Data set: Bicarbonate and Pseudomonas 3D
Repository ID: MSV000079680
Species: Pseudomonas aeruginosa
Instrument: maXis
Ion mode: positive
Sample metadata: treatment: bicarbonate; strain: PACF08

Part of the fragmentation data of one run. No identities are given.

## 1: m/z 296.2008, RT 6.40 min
108.068: 14
158.060: 19
159.068: 100
160.073: 19
163.118: 14
172.072: 21
179.105: 13
183.067: 25
184.076: 52
185.082: 23
186.091: 16
189.173: 13
196.072: 37
198.089: 22
210.092: 21
224.117: 22
258.096: 16
296.202: 29

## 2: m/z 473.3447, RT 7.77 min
165.112: 13
173.065: 12
175.993: 11
189.020: 14
196.164: 15
218.907: 12
269.137: 14
272.152: 16
291.235: 15
305.188: 10
307.052: 14
329.258: 14
357.173: 15
369.200: 12
377.226: 11
384.324: 12
470.349: 11
473.346: 100

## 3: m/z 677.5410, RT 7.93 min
133.077: 11
194.126: 12
200.929: 11
213.079: 11
282.249: 12
304.263: 17
304.287: 14
321.238: 19
323.250: 11
333.238: 13
347.226: 12
347.262: 21
350.268: 100
351.270: 23
363.249: 14
379.283: 11
381.283: 13
421.309: 12

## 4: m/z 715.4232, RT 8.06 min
147.171: 17
199.174: 19
311.123: 18
343.211: 18
350.272: 20
358.244: 17
389.226: 16
390.289: 16
392.313: 28
415.239: 16
423.305: 65
426.202: 17
457.046: 17
477.315: 22
575.493: 22
577.526: 100
578.532: 23
715.423: 48

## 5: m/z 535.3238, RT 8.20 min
140.066: 11
150.137: 11
164.925: 12
166.097: 12
169.084: 11
175.037: 12
199.171: 10
202.877: 10
235.076: 13
237.110: 11
262.126: 11
270.081: 11
294.225: 11
307.247: 12
346.295: 12
369.303: 10
460.136: 10
535.324: 100

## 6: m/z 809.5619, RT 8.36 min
87.044: 8
164.929: 8
184.074: 100
185.078: 13
190.046: 7
199.169: 7
309.289: 7
312.292: 8
349.168: 8
367.175: 7
416.293: 8
435.312: 7
579.789: 7
603.533: 7
625.519: 8
627.562: 7
790.998: 7
809.562: 38

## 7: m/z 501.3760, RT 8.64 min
96.086: 10
133.065: 11
133.104: 13
150.069: 10
153.052: 13
175.076: 10
193.120: 10
207.150: 10
232.951: 10
283.134: 11
283.262: 13
285.276: 13
293.145: 13
295.269: 10
308.154: 10
437.321: 13
499.310: 10
501.378: 100

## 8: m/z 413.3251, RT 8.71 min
81.075: 16
82.945: 16
95.027: 23
101.069: 14
109.102: 12
149.026: 17
161.139: 17
179.145: 14
193.070: 12
213.163: 14
232.135: 14
269.189: 13
271.054: 14
322.183: 18
375.236: 13
411.339: 13
411.485: 14
413.323: 100

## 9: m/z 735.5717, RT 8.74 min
126.076: 13
169.066: 12
184.073: 100
185.078: 33
185.113: 11
233.151: 11
253.072: 11
320.224: 11
369.242: 11
369.307: 11
371.170: 11
376.317: 11
377.262: 23
379.284: 54
379.315: 12
380.284: 16
731.616: 11
732.592: 12

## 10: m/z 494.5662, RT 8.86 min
125.070: 12
125.090: 11
177.160: 9
189.020: 9
202.125: 16
268.296: 10
314.034: 9
320.748: 10
344.249: 9
352.254: 9
352.385: 10
364.172: 10
366.985: 11
407.382: 9
411.074: 9
423.409: 11
455.306: 12
494.565: 100

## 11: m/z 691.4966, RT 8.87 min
158.966: 7
177.110: 7
227.129: 9
254.285: 7
321.232: 7
333.249: 7
335.226: 13
336.264: 9
349.194: 8
350.265: 7
358.267: 8
360.370: 8
363.312: 7
378.277: 6
388.975: 6
437.334: 6
551.496: 6
691.497: 100

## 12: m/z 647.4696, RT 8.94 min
98.101: 9
213.024: 11
236.007: 9
293.308: 9
295.261: 8
302.029: 9
319.221: 8
321.205: 13
327.227: 9
333.276: 8
336.258: 8
367.266: 8
368.238: 9
377.294: 10
391.290: 8
417.271: 8
502.323: 8
647.472: 100

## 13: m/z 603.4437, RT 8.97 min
123.081: 16
166.092: 15
184.074: 15
188.130: 17
247.119: 16
250.191: 16
261.223: 15
265.105: 15
292.203: 19
295.153: 19
308.189: 15
319.270: 20
321.195: 15
321.237: 20
417.218: 15
461.374: 16
501.384: 19
603.447: 100

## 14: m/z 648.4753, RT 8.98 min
133.093: 23
181.998: 23
194.132: 33
233.227: 21
247.138: 23
250.109: 29
261.043: 23
282.222: 23
287.210: 22
287.317: 23
321.179: 22
321.236: 27
335.255: 32
339.248: 27
349.309: 23
368.300: 23
491.265: 22
648.472: 100

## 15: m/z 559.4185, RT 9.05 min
140.066: 13
148.089: 16
155.194: 14
159.004: 13
173.143: 15
192.228: 14
199.180: 15
202.032: 16
209.027: 17
215.144: 14
223.058: 18
225.056: 17
227.999: 15
249.166: 15
309.128: 14
371.166: 14
451.272: 16
559.420: 100

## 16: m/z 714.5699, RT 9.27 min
89.061: 8
95.085: 16
125.000: 8
133.087: 15
178.138: 9
184.074: 36
184.216: 11
195.122: 14
247.250: 9
314.128: 9
345.286: 10
376.284: 8
403.164: 8
477.211: 10
506.381: 8
577.515: 100
578.519: 24
579.539: 9

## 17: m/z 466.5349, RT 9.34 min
97.108: 7
101.069: 7
118.087: 7
121.102: 8
144.082: 7
164.028: 8
184.071: 8
187.071: 7
200.098: 7
212.094: 8
270.257: 7
316.179: 8
363.316: 7
364.176: 7
375.252: 7
403.340: 9
437.271: 8
466.536: 100

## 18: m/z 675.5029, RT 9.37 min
103.077: 12
125.091: 12
168.119: 13
174.155: 11
202.035: 13
227.196: 11
235.062: 16
289.258: 12
295.188: 11
307.119: 12
317.003: 13
333.238: 11
349.272: 11
377.883: 13
384.235: 11
401.299: 12
502.997: 12
675.505: 100

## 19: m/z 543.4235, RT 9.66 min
92.074: 16
100.120: 12
124.087: 19
147.077: 11
149.090: 15
153.092: 10
155.113: 16
166.128: 13
265.105: 11
290.114: 11
302.157: 11
303.177: 11
311.295: 11
338.341: 11
439.406: 11
463.392: 12
537.858: 11
543.424: 100

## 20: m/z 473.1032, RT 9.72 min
95.087: 18
116.054: 33
128.147: 17
162.140: 16
172.115: 100
172.148: 17
202.125: 17
203.130: 16
231.152: 17
239.116: 16
317.332: 17
350.350: 16
351.298: 15
445.376: 18
470.134: 15
471.099: 78
471.344: 38
473.101: 66

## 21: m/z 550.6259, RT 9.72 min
79.054: 15
101.071: 18
111.119: 14
125.083: 14
126.054: 14
130.096: 12
150.064: 12
184.076: 15
252.166: 14
265.176: 13
283.174: 16
303.274: 12
341.305: 12
367.175: 12
375.213: 13
379.282: 13
547.398: 16
550.625: 100

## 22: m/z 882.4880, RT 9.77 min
117.096: 14
123.123: 20
184.074: 14
305.982: 100
307.997: 14
463.342: 20
471.107: 22
472.137: 16
473.107: 47
473.364: 18
575.528: 14
577.519: 26
578.517: 17
628.261: 18
782.561: 16
877.619: 17
880.475: 40
882.489: 30

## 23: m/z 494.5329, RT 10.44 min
101.086: 5
112.089: 4
127.087: 5
135.095: 4
195.078: 4
242.250: 10
242.283: 5
247.166: 5
254.287: 8
256.261: 6
270.243: 7
270.281: 7
271.323: 7
282.329: 4
466.560: 4
477.342: 4
492.544: 9
494.535: 100

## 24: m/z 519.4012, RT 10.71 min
109.063: 41
111.060: 42
141.065: 40
173.135: 42
174.992: 47
222.190: 39
270.331: 46
309.943: 52
312.236: 39
349.235: 41
406.160: 40
429.245: 47
434.686: 46
471.419: 57
480.516: 91
489.395: 39
517.420: 100
519.401: 47

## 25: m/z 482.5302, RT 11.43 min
97.102: 9
157.085: 6
179.102: 8
183.173: 8
226.251: 19
228.230: 7
254.284: 19
258.279: 12
268.326: 8
273.193: 6
285.031: 7
286.322: 8
341.159: 6
354.317: 7
464.525: 7
479.320: 7
480.549: 17
482.531: 100

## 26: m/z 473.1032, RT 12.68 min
109.119: 16
110.939: 17
116.052: 65
172.115: 100
174.115: 24
189.053: 16
234.145: 19
280.199: 18
288.031: 23
305.247: 16
320.997: 17
332.186: 16
334.665: 16
429.366: 21
471.106: 52
471.333: 23
471.405: 42
473.099: 54

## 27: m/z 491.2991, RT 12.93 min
85.104: 50
87.923: 50
112.121: 61
115.076: 43
124.087: 63
148.997: 55
166.103: 54
167.018: 45
167.047: 48
207.181: 44
242.286: 42
268.296: 45
270.279: 41
270.313: 100
277.063: 60
278.186: 46
323.181: 42
489.385: 66
